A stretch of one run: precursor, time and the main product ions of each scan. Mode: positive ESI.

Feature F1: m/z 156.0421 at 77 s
156.0421 : 100.00
113.9637 : 88.72
131.9742 : 55.32
72.9374 : 53.76
90.9476 : 33.25
74.0967 : 19.36
130.0631 : 12.28
108.9580 : 9.88
132.9590 : 5.20
114.9646 : 4.69
115.9638 : 4.17
73.9378 : 3.30
102.9482 : 3.02
133.9741 : 2.91

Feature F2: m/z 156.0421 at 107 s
156.0422 : 100.00
113.9638 : 69.19
72.9374 : 49.00
131.9742 : 45.95
90.9477 : 24.63
74.0968 : 21.72
130.0631 : 14.34
115.9640 : 10.46
108.9582 : 5.00
114.9652 : 4.63
132.9586 : 2.84
140.9510 : 2.62
133.9741 : 2.54
73.9381 : 2.36

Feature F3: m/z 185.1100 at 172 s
84.9598 : 100.00
102.9702 : 31.52
162.0075 : 27.98
120.9806 : 12.45
143.9973 : 6.65
108.9216 : 5.98
180.0186 : 5.82
126.9175 : 4.54
50.9912 : 4.19

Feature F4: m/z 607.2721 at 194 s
607.2722 : 100.00
482.2570 : 66.21
446.2342 : 45.17
464.2468 : 26.44
589.2560 : 9.45
483.2595 : 8.13
428.2232 : 7.40
571.2529 : 7.00
455.1828 : 4.84
351.9427 : 4.71
81.0310 : 4.53
474.7126 : 4.21
156.8255 : 4.09
90.1185 : 3.79

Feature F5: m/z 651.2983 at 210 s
138.0219 : 100.00
126.0219 : 68.80
651.2961 : 15.00
478.2614 : 13.71
353.2468 : 10.13
335.2374 : 4.97
120.0116 : 4.06
460.2502 : 3.74
496.2713 : 3.13

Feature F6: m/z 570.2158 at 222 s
534.1973 : 100.00
552.2035 : 35.96
516.1860 : 29.10
535.2006 : 22.56
504.1870 : 7.69
553.2134 : 4.94
502.1725 : 4.64
440.1190 : 4.46
138.0544 : 4.31
290.2542 : 3.52
239.0377 : 3.40
253.9498 : 3.39

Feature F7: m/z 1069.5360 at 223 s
500.2142 : 100.00
518.2244 : 84.57
536.2360 : 45.19
501.2190 : 13.71
519.2274 : 8.97
554.2463 : 6.45
537.2341 : 3.39

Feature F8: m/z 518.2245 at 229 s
518.2236 : 100.00
126.0217 : 9.64
106.1558 : 4.93
166.6009 : 4.88
85.5406 : 4.66
65.4766 : 4.39
108.2963 : 4.32
107.6164 : 4.06
77.3542 : 3.96
70.7833 : 3.84
59.5947 : 3.39

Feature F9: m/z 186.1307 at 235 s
88.0217 : 100.00
163.1146 : 88.27
93.0366 : 81.37
95.0160 : 47.16
79.0212 : 43.13
84.9598 : 42.75
93.0230 : 21.44
54.0544 : 14.50

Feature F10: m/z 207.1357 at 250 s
84.9597 : 100.00
143.9967 : 49.39
207.1360 : 30.03
102.9701 : 27.59
115.9641 : 9.66
149.0593 : 9.63
120.9806 : 6.84
162.0075 : 6.58
125.9870 : 6.49
73.1003 : 5.70
63.9427 : 5.45

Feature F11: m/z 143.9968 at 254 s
122.0192 : 100.00
84.9598 : 41.72
102.9702 : 14.72
121.9661 : 14.09
120.0236 : 11.20
88.0232 : 10.30
97.0076 : 8.98
120.9809 : 8.39
79.0179 : 7.56
134.0124 : 3.56

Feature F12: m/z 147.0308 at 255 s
124.0150 : 100.00
123.9645 : 33.35
142.0256 : 18.07
122.0195 : 10.90
97.0079 : 8.89
123.0229 : 6.05
64.9276 : 3.74

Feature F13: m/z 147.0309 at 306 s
124.0150 : 100.00
123.9644 : 60.35
142.0255 : 19.74
122.0195 : 11.18
64.9277 : 8.03
97.0075 : 3.05

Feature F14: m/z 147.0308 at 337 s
124.0150 : 100.00
123.9644 : 85.89
142.0254 : 16.89
64.9276 : 12.54
122.0192 : 10.24
105.9539 : 6.94
97.0077 : 6.75
102.9894 : 3.67

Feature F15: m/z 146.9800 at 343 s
123.9644 : 100.00
124.0150 : 99.22
64.9276 : 18.93
142.0256 : 16.97
122.0190 : 14.50
105.9538 : 6.15
97.0077 : 3.32

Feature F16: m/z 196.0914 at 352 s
113.9637 : 100.00
131.9743 : 76.27
138.0663 : 23.29
72.9374 : 20.10
196.0914 : 15.48
90.9478 : 8.42
91.0574 : 5.19
71.9521 : 4.70
154.9906 : 4.33
136.0475 : 4.06
173.0011 : 3.13

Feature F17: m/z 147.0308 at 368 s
123.9644 : 100.00
124.0149 : 81.88
142.0256 : 17.76
64.9277 : 17.13
119.0857 : 11.72
122.0191 : 7.09
105.9538 : 6.40
92.0181 : 3.45

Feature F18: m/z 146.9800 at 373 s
123.9644 : 100.00
124.0149 : 81.25
64.9277 : 16.64
142.0251 : 13.72
105.9538 : 7.50
122.0193 : 6.97
146.9805 : 3.08

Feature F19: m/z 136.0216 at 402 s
136.0217 : 100.00
91.0542 : 4.49
107.0492 : 4.33
109.0764 : 2.77
106.9632 : 2.56
107.0862 : 2.53
94.9002 : 2.49
111.9684 : 2.34
95.0851 : 2.30
95.0599 : 2.11
76.9279 : 2.07

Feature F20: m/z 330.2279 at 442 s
171.0141 : 100.00
239.1137 : 37.96
307.2115 : 20.50
155.0188 : 16.63
223.1187 : 11.40
153.0039 : 8.11
172.0143 : 4.25

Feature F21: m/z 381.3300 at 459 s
381.3298 : 100.00
145.0428 : 24.16
129.0479 : 21.23
167.4767 : 5.91
298.6427 : 5.55
78.6017 : 5.05
100.1416 : 5.01
103.5874 : 4.84
119.5856 : 4.82
55.3813 : 4.68
119.2865 : 4.57
136.3125 : 4.26

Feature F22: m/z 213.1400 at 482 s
149.9405 : 100.00
131.9298 : 26.17
213.1420 : 19.86
148.9436 : 12.06
167.9509 : 8.40
90.9033 : 8.12
148.9689 : 7.87
172.9565 : 6.85
88.0757 : 6.40
130.9329 : 4.86
121.9575 : 4.74

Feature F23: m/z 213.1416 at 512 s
149.9406 : 100.00
213.1420 : 32.25
131.9299 : 22.83
167.9517 : 10.77
88.0757 : 9.53
145.0432 : 8.99
90.9033 : 7.81
148.9438 : 7.69
129.0481 : 7.15
195.1310 : 5.87
141.0006 : 3.27

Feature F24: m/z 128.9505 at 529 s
86.0064 : 100.00
111.9684 : 30.25
95.0116 : 24.05
85.0069 : 22.36
59.9307 : 20.32
128.9509 : 15.55
118.9670 : 7.07
112.9669 : 6.70
55.9348 : 6.69
83.0857 : 5.80
72.9373 : 5.64
90.9473 : 5.25
88.0758 : 4.93
85.0398 : 4.85

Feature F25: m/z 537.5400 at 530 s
282.2782 : 100.00
281.2947 : 33.62
299.3045 : 25.81
283.2824 : 10.52
84.0527 : 6.27
55.9881 : 5.56

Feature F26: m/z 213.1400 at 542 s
149.9404 : 100.00
213.1414 : 35.62
131.9298 : 30.49
145.0430 : 9.82
90.9033 : 8.65
129.0477 : 8.50
195.1310 : 7.93
88.0755 : 7.64
167.9510 : 7.14
170.1910 : 3.82
172.9559 : 3.72
148.9440 : 3.64
83.0855 : 3.11

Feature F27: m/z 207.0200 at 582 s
115.9641 : 100.00
133.9747 : 54.44
184.0015 : 18.23
165.9909 : 7.07
116.9721 : 6.12
156.9910 : 5.44

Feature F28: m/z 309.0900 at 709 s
268.0616 : 100.00
90.9768 : 38.45
309.0881 : 14.79
228.0200 : 12.31
227.0356 : 11.99
229.0151 : 5.73

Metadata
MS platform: Q Exactive
Preparation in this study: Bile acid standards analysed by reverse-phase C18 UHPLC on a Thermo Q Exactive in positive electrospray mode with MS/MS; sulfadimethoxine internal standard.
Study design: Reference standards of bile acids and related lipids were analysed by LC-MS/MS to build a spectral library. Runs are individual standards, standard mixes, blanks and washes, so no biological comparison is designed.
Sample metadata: run type: standard; method: C18 reverse phase, positive ESI, Q Exactive
Study: ONR Primary Bile acids
Tags: GNPS, Metabolomics, Bile acids
MassIVE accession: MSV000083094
